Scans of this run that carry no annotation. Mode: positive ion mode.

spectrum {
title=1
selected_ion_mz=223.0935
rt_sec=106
# peak_mz  Abund
113.118  3162
126.043  3022
141.957  3396
156.025  2418
181.047  2791
181.089  2930
182.994  3069
183.982  2418
189.216  2512
192.115  3022
193.097  2930
199.990  2465
203.075  2883
223.091  10000
}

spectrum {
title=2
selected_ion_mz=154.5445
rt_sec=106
# peak_mz  Abund
93.070  3828
105.036  10000
109.097  3750
110.011  4531
110.029  5938
110.999  3828
113.055  3906
113.967  3594
118.024  3984
128.022  3906
143.036  7969
147.973  5078
151.041  3984
152.037  3984
}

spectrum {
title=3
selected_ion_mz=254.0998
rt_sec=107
# peak_mz  Abund
87.042  5845
109.103  3606
160.998  3225
163.076  4316
169.059  3442
172.096  4153
173.100  3879
185.084  3279
195.069  3552
212.014  3389
235.082  3879
239.143  4810
244.083  3279
254.099  10000
}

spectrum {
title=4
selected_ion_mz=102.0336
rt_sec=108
# peak_mz  Abund
79.017  8398
84.963  1832
88.022  10000
97.029  4465
98.029  1985
98.998  2061
99.867  687
}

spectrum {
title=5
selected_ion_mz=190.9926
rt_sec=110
# peak_mz  Abund
100.990  2708
116.002  2844
116.961  2477
125.987  2522
129.952  2522
130.086  8027
130.107  3027
139.990  3027
145.016  2568
167.976  10000
168.976  3164
172.055  3210
178.060  2661
190.989  2708
}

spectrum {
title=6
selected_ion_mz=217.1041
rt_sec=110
# peak_mz  Abund
105.034  5537
109.043  3928
113.966  3691
141.047  3809
144.080  3572
154.988  3750
161.041  3630
184.104  3928
184.130  5000
195.049  4404
201.054  3989
201.120  5117
204.053  3691
217.105  10000
}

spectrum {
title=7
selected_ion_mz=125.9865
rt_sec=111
# peak_mz  Abund
79.018  7578
84.957  5151
107.047  6265
107.082  2627
109.068  10000
110.999  7070
124.049  5859
}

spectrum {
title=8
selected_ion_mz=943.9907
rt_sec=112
# peak_mz  Abund
172.094  8403
319.102  8511
370.259  6807
430.020  7236
482.680  7236
489.057  5425
569.885  5532
585.011  5747
587.962  5425
618.449  6489
656.959  6064
690.928  6382
851.629  8193
943.994  10000
}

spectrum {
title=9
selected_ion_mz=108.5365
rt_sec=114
# peak_mz  Abund
82.063  9121
98.014  2983
98.031  3157
101.138  3333
105.034  7192
106.035  7896
107.024  10000
}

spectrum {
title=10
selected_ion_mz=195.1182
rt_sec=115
# peak_mz  Abund
89.059  8794
97.061  9063
99.992  8395
128.020  8932
133.083  5998
137.055  7730
148.923  6532
163.041  6263
163.061  8664
172.954  7730
175.093  10000
177.093  6133
179.001  6133
180.069  6797
}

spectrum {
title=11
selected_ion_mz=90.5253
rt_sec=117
# peak_mz  Abund
79.019  4507
81.008  3240
88.024  10000
}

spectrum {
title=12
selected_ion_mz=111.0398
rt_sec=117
# peak_mz  Abund
79.016  4351
87.003  4426
88.022  9390
92.010  4426
97.006  2976
97.028  4734
97.059  2290
98.992  1908
99.017  6562
100.034  3359
100.998  382
109.039  10000
}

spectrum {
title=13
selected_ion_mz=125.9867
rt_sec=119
# peak_mz  Abund
84.960  10000
102.969  3389
107.090  3503
107.956  791
111.994  3955
}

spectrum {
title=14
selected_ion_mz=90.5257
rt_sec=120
# peak_mz  Abund
79.016  10000
88.025  6440
89.014  913
}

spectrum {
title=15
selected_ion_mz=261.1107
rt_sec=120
# peak_mz  Abund
79.053  1646
167.964  2112
171.029  1646
179.003  1832
185.052  2546
188.069  1708
188.995  1646
200.989  1708
203.035  1708
215.146  1925
229.043  1863
233.026  1677
247.068  1740
261.115  10000
}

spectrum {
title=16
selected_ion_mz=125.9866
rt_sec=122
# peak_mz  Abund
84.087  5386
84.960  10000
88.023  1538
97.026  6538
109.035  5479
115.047  5479
}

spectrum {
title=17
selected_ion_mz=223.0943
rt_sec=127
# peak_mz  Abund
99.046  2532
99.077  2490
120.082  3030
142.076  2988
159.002  2573
174.922  2324
183.061  2241
183.099  3486
186.914  2615
195.080  2324
203.942  3154
207.140  3113
211.062  2864
223.096  10000
}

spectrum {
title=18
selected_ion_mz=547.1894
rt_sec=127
# peak_mz  Abund
111.049  834
111.121  993
215.017  820
223.100  993
233.080  1914
261.109  1079
280.008  849
289.053  849
337.104  10000
338.106  2532
340.123  1122
457.304  964
492.060  892
526.984  863
}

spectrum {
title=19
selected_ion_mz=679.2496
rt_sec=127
# peak_mz  Abund
230.870  1109
277.080  1323
287.035  1055
291.074  1020
293.089  1074
295.091  1163
321.148  1020
330.080  1199
337.105  4133
365.134  10000
366.141  3005
467.496  1091
483.170  1270
550.144  1145
}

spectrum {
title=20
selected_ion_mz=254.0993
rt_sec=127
# peak_mz  Abund
87.065  3057
112.085  2888
117.000  2722
121.106  4722
139.036  3833
157.119  2944
161.069  3611
163.074  10000
166.989  4111
170.081  3389
172.096  6001
183.982  2722
202.062  4834
254.097  4443
}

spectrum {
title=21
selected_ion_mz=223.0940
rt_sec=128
# peak_mz  Abund
100.990  7869
106.039  9176
160.988  10000
164.083  9019
165.124  9505
179.072  7214
180.977  8034
181.097  9505
191.116  9176
192.101  7214
194.939  6884
195.091  8524
205.034  8854
207.063  9019
}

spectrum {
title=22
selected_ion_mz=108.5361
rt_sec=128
# peak_mz  Abund
77.996  2742
97.028  7744
97.990  5322
106.033  10000
}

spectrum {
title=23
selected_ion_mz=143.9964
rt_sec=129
# peak_mz  Abund
84.956  3171
97.099  2413
104.007  2966
104.999  2827
105.040  3447
107.086  3723
112.013  3931
117.967  2413
119.004  3931
121.974  3794
123.048  2551
125.099  10000
126.947  3242
127.074  3311
}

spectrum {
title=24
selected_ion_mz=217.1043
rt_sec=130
# peak_mz  Abund
105.034  3411
117.057  2098
127.108  1836
129.023  2164
154.937  1738
155.102  1803
170.995  1803
179.000  1770
187.118  2229
189.013  2000
194.134  1968
196.129  3049
215.017  1869
217.105  10000
}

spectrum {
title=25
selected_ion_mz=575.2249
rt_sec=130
# peak_mz  Abund
209.091  1956
235.107  1859
261.123  2595
262.113  3813
293.045  1827
298.142  1859
337.102  10000
338.105  2500
363.182  1987
365.136  9229
366.134  4070
366.177  3142
554.069  2147
558.096  1923
}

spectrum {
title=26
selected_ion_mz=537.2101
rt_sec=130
# peak_mz  Abund
172.099  2197
225.107  3826
242.007  2235
255.835  2842
296.086  2046
307.141  2084
325.097  2122
337.104  10000
338.107  3940
339.110  2159
362.084  2651
419.136  2349
437.133  2197
507.510  2349
}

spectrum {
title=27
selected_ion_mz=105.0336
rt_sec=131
# peak_mz  Abund
105.034  10000
105.071  2036
}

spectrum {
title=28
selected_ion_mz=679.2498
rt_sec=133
# peak_mz  Abund
105.032  1635
173.076  2106
337.104  6982
338.101  2189
354.041  1635
365.136  10000
366.137  4653
388.075  1469
399.079  1495
469.153  1469
471.106  1495
573.199  1552
635.159  1829
661.528  1663
}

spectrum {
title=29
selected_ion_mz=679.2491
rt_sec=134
# peak_mz  Abund
289.994  1201
291.048  1223
324.996  1288
337.104  5635
352.038  1223
365.137  10000
366.136  2861
458.292  1310
465.144  1703
503.112  1223
521.140  1157
541.598  1223
544.595  1113
597.129  1376
}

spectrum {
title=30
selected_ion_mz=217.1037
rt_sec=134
# peak_mz  Abund
87.048  3318
95.097  2693
105.036  6104
106.035  3413
123.088  3174
125.985  2739
139.078  5864
143.995  3655
160.991  3364
170.081  2788
178.058  3174
186.070  3125
198.068  3413
217.107  10000
}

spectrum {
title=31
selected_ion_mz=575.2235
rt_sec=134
# peak_mz  Abund
199.029  2500
233.080  2500
243.059  1724
261.114  3018
327.089  1897
327.230  2156
337.105  4800
338.112  2443
361.165  2012
365.135  10000
366.145  2184
412.120  2413
431.027  1868
512.899  1781
}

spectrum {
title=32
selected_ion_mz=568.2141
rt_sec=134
# peak_mz  Abund
133.979  2427
163.074  2032
193.089  2458
251.126  2852
254.097  4524
286.083  2491
337.106  10000
338.108  2131
339.107  2427
365.138  2722
389.043  2065
407.146  2065
511.171  2131
568.207  2098
}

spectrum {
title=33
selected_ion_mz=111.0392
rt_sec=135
# peak_mz  Abund
79.019  1414
88.023  10000
91.029  2554
97.029  3967
99.015  7065
100.052  2988
101.074  1793
106.035  1305
111.043  2664
}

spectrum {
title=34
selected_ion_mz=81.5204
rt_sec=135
# peak_mz  Abund
79.016  10000
79.519  10000
80.014  7646
}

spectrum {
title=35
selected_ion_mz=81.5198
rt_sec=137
# peak_mz  Abund
79.018  10000
79.460  569
}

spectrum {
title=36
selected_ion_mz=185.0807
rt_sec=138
# peak_mz  Abund
84.959  5645
106.129  5000
116.019  4285
125.067  4570
132.980  5215
153.049  7427
154.069  6855
163.040  6069
167.108  10000
169.061  8286
170.056  8931
180.018  6714
183.072  4500
185.079  9644
}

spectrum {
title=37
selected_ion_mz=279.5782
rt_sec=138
# peak_mz  Abund
125.016  7129
149.064  5737
151.041  6089
194.032  5737
223.068  6694
232.059  6958
235.050  5654
250.061  6260
257.980  5566
260.053  5566
267.047  6001
268.071  8696
275.037  5913
277.070  10000
}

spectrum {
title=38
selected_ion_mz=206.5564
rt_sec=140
# peak_mz  Abund
105.033  10000
108.071  4651
123.079  3057
129.039  3250
148.121  3440
151.022  4141
151.073  5225
152.081  2866
152.973  3630
187.094  4077
189.046  3503
194.071  4521
195.047  2993
197.018  4458
}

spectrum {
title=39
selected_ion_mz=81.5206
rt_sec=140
# peak_mz  Abund
79.018  10000
}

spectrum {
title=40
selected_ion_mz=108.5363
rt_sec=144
# peak_mz  Abund
80.069  9697
87.000  8940
88.909  757
91.056  6968
97.026  10000
}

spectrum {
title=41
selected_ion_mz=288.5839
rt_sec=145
# peak_mz  Abund
85.029  7500
95.087  6699
152.995  6401
153.059  5698
177.064  8301
178.089  6001
183.034  6299
183.101  6201
193.086  5898
211.069  5698
224.090  6401
242.170  10000
261.039  5801
268.071  5801
}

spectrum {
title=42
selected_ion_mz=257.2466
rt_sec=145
# peak_mz  Abund
105.031  6019
123.039  6019
137.061  10000
143.069  5826
157.127  6213
172.076  6795
180.055  6698
185.103  6310
203.109  6992
229.056  6019
239.099  6601
241.107  6019
244.058  6795
244.108  6992
}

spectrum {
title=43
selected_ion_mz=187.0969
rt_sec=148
# peak_mz  Abund
86.064  2581
100.934  3088
101.060  2581
123.081  10000
127.101  4470
129.969  2720
139.034  2856
141.088  4653
151.071  4885
161.094  2766
163.111  3271
168.031  2766
169.084  5347
171.107  2720
}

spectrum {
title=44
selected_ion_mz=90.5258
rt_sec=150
# peak_mz  Abund
79.016  7349
80.034  3445
84.983  1523
87.006  3511
88.023  10000
}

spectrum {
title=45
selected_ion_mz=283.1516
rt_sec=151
# peak_mz  Abund
95.085  2128
105.033  1702
141.090  2158
144.043  1915
151.156  1824
153.125  1946
199.001  1946
201.127  1732
247.129  3586
253.063  2036
256.930  1824
259.150  2340
265.144  4741
283.152  10000
}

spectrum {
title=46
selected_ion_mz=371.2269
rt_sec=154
# peak_mz  Abund
89.060  2588
133.087  2328
165.093  1426
167.071  1544
177.110  1901
187.042  1472
200.057  1401
213.080  1710
218.113  1426
221.145  2399
249.107  1449
313.090  1449
327.053  1401
371.224  10000
}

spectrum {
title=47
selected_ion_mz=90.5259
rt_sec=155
# peak_mz  Abund
79.018  1151
87.009  1593
88.023  10000
88.122  1180
88.900  737
}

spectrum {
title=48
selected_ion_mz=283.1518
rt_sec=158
# peak_mz  Abund
87.043  1564
112.087  1414
125.096  1178
143.107  1371
181.089  2227
211.065  1242
219.061  1242
219.149  1863
223.093  1221
225.103  1392
231.070  1434
243.146  1564
265.141  2527
283.151  10000
}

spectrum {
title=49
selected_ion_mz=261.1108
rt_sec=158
# peak_mz  Abund
107.082  2118
111.074  2014
121.071  1945
133.108  2605
137.069  2118
199.060  2534
203.063  2118
207.106  2153
209.153  3994
230.052  2014
230.140  2708
243.110  2466
249.072  5034
261.113  10000
}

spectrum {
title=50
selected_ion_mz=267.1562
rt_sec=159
# peak_mz  Abund
120.078  1621
129.054  2507
159.086  1917
205.094  1744
210.095  1868
216.077  1843
236.111  1917
245.175  1647
246.097  1647
248.175  1597
249.113  10000
251.103  2236
251.135  2703
267.159  5898
}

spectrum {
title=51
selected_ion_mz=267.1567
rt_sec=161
# peak_mz  Abund
99.041  1733
157.079  3315
159.082  2488
170.084  1935
171.073  2111
187.074  5854
189.095  3040
204.077  2085
224.096  1733
243.068  1859
245.038  1809
249.111  10000
251.163  2085
267.157  7412
}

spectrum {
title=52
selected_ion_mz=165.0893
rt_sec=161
# peak_mz  Abund
84.957  7236
105.033  10000
124.089  5332
130.046  6572
133.049  6572
134.048  6001
140.984  5620
143.038  5903
144.074  6763
145.051  8950
148.063  6191
155.026  6284
163.030  9712
163.063  5332
}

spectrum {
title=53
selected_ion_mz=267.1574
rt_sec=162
# peak_mz  Abund
101.062  1703
130.074  1603
147.952  1483
161.097  2305
179.070  1423
221.118  2405
227.083  1443
233.151  1423
236.098  1423
237.114  1603
249.113  10000
249.162  2045
250.112  4209
267.159  7393
}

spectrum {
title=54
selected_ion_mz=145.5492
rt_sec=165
# peak_mz  Abund
97.990  1519
116.000  2532
121.972  2468
122.020  10000
125.096  3860
125.976  2974
127.007  3923
127.043  4431
129.020  2216
129.066  3418
131.066  1772
}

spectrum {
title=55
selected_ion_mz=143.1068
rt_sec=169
# peak_mz  Abund
78.001  6284
79.056  7334
81.065  4570
83.084  5713
83.927  4951
84.939  5049
84.960  6763
96.088  5620
97.099  8857
101.098  5239
116.965  5142
125.097  10000
131.982  4761
143.103  6094
}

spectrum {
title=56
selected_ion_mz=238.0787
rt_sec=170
# peak_mz  Abund
105.033  5503
120.084  2527
143.057  2490
155.115  2825
163.074  8589
169.044  2490
170.066  2416
181.084  3828
201.096  2861
202.019  2527
215.055  2900
219.103  5205
229.094  2490
238.080  10000
}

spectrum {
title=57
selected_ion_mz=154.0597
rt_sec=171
# peak_mz  Abund
82.042  659
83.088  508
91.054  565
96.860  565
99.048  527
105.033  856
111.040  536
121.044  988
126.113  668
127.034  2408
139.051  602
141.052  847
145.015  837
154.060  10000
}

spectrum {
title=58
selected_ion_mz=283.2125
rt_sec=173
# peak_mz  Abund
97.030  1294
98.977  1337
111.125  1420
112.117  1628
121.025  1587
121.102  1273
123.038  1963
125.063  1357
125.094  1920
141.092  1440
149.138  1378
181.092  1294
261.064  1315
283.213  10000
}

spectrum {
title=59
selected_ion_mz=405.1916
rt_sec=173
# peak_mz  Abund
85.042  6133
162.065  4873
164.077  7900
167.067  5630
255.162  5044
259.083  4958
261.125  5044
275.070  5127
282.088  5630
298.087  5464
326.109  5293
352.064  5464
355.150  10000
405.190  7227
}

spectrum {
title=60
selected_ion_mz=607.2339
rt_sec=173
# peak_mz  Abund
181.057  2373
220.066  2627
237.105  1613
249.041  1659
291.117  2373
293.130  1567
307.106  1613
337.104  1843
365.132  2028
499.111  1774
527.126  1567
600.087  1705
605.225  2581
607.234  10000
}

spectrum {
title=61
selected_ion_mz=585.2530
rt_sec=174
# peak_mz  Abund
145.069  2340
163.075  3462
167.070  10000
169.874  2693
173.097  2435
181.052  2886
182.083  2852
187.070  2340
193.089  5703
337.103  8398
405.189  5190
405.279  3108
406.188  3013
475.197  2435
}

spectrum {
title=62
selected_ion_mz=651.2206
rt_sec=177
# peak_mz  Abund
83.048  912
226.122  962
307.154  1060
337.106  10000
337.164  851
338.107  2910
351.175  1036
393.191  900
406.116  777
406.958  875
409.062  851
409.223  826
439.189  937
532.480  937
}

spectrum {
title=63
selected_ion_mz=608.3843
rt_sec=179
# peak_mz  Abund
89.043  1555
133.088  4155
177.111  1777
206.766  1444
267.156  9331
337.097  1644
365.132  4443
366.142  1578
367.172  1489
493.088  1622
497.651  1801
591.354  2888
605.208  1844
608.386  10000
}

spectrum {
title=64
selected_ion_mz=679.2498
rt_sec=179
# peak_mz  Abund
181.051  1536
227.035  1135
280.335  1102
287.008  1403
311.182  1169
337.101  5073
338.104  1836
365.137  10000
365.246  1085
366.142  1520
393.017  1119
435.061  1119
510.497  1169
559.097  1135
}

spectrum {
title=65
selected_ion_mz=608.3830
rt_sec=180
# peak_mz  Abund
133.088  4172
181.051  2045
267.155  10000
268.161  3757
275.090  2045
293.137  3093
309.165  2708
365.133  3977
378.132  2072
591.358  2681
592.363  3647
605.224  2183
606.221  2238
608.384  7236
}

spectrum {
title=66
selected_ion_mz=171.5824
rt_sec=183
# peak_mz  Abund
117.105  2244
118.036  2084
128.085  1956
131.003  3655
134.043  1987
139.059  2275
144.136  2019
150.015  2949
151.048  2981
151.068  2981
155.061  2179
158.118  2019
160.077  5991
169.062  10000
}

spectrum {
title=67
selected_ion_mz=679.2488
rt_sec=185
# peak_mz  Abund
109.066  1903
135.044  1818
217.122  1875
253.076  1903
260.085  2245
281.171  1847
337.107  10000
340.327  2159
348.166  1903
365.138  9434
365.193  2500
366.140  3921
366.193  2017
367.205  1903
}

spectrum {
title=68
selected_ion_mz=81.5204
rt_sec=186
# peak_mz  Abund
79.017  10000
}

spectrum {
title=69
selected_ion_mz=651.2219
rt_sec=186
# peak_mz  Abund
133.087  1083
199.063  1038
209.854  977
306.139  977
307.149  1368
337.104  10000
337.163  1218
337.206  1038
338.109  2693
339.173  1263
355.104  992
371.236  1309
493.195  1008
635.383  1173
}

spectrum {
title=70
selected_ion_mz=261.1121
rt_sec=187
# peak_mz  Abund
151.108  2510
157.018  3003
173.131  2473
189.117  3994
196.083  2827
207.138  3252
209.195  3252
227.128  3286
227.147  2438
227.168  3923
243.168  2262
245.079  3391
245.140  4241
261.115  10000
}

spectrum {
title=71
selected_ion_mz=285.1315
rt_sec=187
# peak_mz  Abund
99.044  3066
137.055  3215
145.061  3367
163.115  3215
185.121  3267
201.102  3267
220.093  3367
221.065  3918
244.086  3167
263.083  3718
264.096  3267
264.128  3267
269.136  3215
285.132  10000
}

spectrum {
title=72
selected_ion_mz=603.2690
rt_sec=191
# peak_mz  Abund
181.045  1484
209.048  1334
209.089  1311
227.057  1775
245.067  2019
263.079  1218
319.131  1207
362.670  1010
415.162  10000
416.171  3074
417.151  1068
459.152  870
569.222  894
587.139  963
}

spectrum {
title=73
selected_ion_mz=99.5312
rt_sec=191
# peak_mz  Abund
88.003  7288
88.027  8571
97.024  10000
}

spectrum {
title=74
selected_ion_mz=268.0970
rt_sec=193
# peak_mz  Abund
87.039  4081
97.104  3794
151.120  3909
158.997  4599
161.135  3966
179.001  3909
185.051  4312
209.116  10000
211.094  6611
245.068  5000
249.145  6381
251.039  5117
263.076  5344
268.097  10000
}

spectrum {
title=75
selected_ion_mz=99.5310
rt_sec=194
# peak_mz  Abund
82.015  5063
88.022  10000
89.024  3950
97.030  8022
}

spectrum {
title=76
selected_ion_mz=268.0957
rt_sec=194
# peak_mz  Abund
95.048  5297
98.975  5032
101.058  5100
185.038  4767
186.111  8079
201.062  5100
202.087  5365
209.085  4836
209.116  10000
210.118  7482
211.093  7418
245.086  5164
249.153  4836
263.080  8011
}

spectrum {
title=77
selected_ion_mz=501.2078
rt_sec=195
# peak_mz  Abund
108.055  1216
177.020  1510
187.037  1353
226.071  1216
291.088  1666
308.383  1313
311.112  1471
331.234  1412
399.175  1765
408.230  1255
426.162  1235
437.195  1451
498.201  2510
501.210  10000
}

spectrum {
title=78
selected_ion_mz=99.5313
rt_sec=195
# peak_mz  Abund
79.019  6128
87.004  5405
97.029  10000
}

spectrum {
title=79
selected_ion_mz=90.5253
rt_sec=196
# peak_mz  Abund
79.016  4558
88.023  10000
88.159  752
90.525  5532
}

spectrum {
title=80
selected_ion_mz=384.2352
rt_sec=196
# peak_mz  Abund
93.074  3081
124.079  5830
133.087  5830
177.113  4124
199.123  10000
209.071  3364
221.139  6162
223.029  3223
229.109  3032
249.119  3081
261.193  2986
268.097  5405
287.119  2891
343.150  2939
}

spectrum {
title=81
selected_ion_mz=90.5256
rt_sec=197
# peak_mz  Abund
79.017  3521
79.035  1941
79.056  263
81.068  493
87.003  1710
88.004  2172
88.022  10000
88.070  757
88.900  526
}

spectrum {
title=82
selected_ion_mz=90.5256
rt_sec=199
# peak_mz  Abund
79.018  4141
81.522  2239
88.022  10000
88.096  448
88.524  2052
}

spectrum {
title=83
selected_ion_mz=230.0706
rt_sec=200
# peak_mz  Abund
105.035  3452
106.037  779
145.018  1192
149.061  841
150.065  490
160.990  1587
179.002  1451
181.039  775
197.013  1481
207.053  1130
212.102  519
215.022  1199
225.072  475
230.070  10000
}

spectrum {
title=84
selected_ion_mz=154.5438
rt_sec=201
# peak_mz  Abund
85.069  1666
97.990  1333
100.994  2622
105.033  10000
106.037  3289
109.103  3711
119.002  1333
134.028  2467
137.092  1311
143.036  3511
145.018  3533
146.064  1511
152.042  2710
152.059  1400
}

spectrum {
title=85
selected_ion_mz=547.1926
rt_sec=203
# peak_mz  Abund
181.049  859
185.087  573
209.189  580
221.112  595
233.081  2133
234.077  768
267.054  490
335.180  851
337.105  10000
338.106  2947
424.096  528
441.128  535
450.742  573
506.744  497
}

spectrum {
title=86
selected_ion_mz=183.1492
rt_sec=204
# peak_mz  Abund
85.104  3237
95.093  3381
97.969  4285
105.036  5952
113.059  3713
137.098  3762
140.081  3237
141.953  3572
143.997  3381
156.136  10000
156.157  3999
159.967  4761
160.071  3237
183.147  7954
}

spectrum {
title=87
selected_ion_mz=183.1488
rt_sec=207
# peak_mz  Abund
97.967  9167
98.981  9321
105.034  7878
138.102  5607
141.959  10000
142.067  4926
154.064  4698
156.137  8409
160.061  4849
161.976  4546
165.089  8488
172.042  5682
173.076  4698
183.147  6594
}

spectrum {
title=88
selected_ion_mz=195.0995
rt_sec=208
# peak_mz  Abund
105.032  3799
128.051  3333
133.997  3333
143.036  4333
151.176  4666
152.961  4534
162.050  3333
165.057  4067
165.075  4734
167.084  5332
170.971  4468
172.052  4866
177.027  3799
195.098  10000
}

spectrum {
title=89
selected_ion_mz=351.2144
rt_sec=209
# peak_mz  Abund
106.133  1171
140.133  948
169.058  889
209.064  1022
235.095  1304
236.099  963
254.133  904
286.103  948
287.163  1008
300.053  963
334.207  1541
335.102  933
349.188  1111
351.213  10000
}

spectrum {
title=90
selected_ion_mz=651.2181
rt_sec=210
# peak_mz  Abund
277.148  963
284.199  1245
289.093  1067
307.145  978
335.180  1852
336.892  1008
337.105  10000
338.106  1393
339.144  1245
339.178  1067
365.126  1348
443.068  992
463.139  1008
613.101  1215
}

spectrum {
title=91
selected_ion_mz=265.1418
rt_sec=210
# peak_mz  Abund
86.064  4097
87.045  4443
145.092  5693
171.117  4167
174.050  4861
207.099  5000
210.098  5835
219.124  5557
226.101  4167
241.138  4167
246.122  4443
247.128  5557
249.161  4375
265.141  10000
}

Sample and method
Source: Homo sapiens
Mass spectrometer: maXis (Bruker Daltonics maXis series)
Study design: Human stool samples were profiled to compare high and low biomass swab and extraction approaches by LC-MS/MS. Runs include a dilution series of a stool sample and plate-based swab extractions.
Preparation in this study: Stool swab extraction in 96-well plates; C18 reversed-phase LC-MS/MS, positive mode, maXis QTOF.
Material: human stool
Title: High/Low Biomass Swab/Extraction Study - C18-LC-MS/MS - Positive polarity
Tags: HighBiomass, LowBiomass
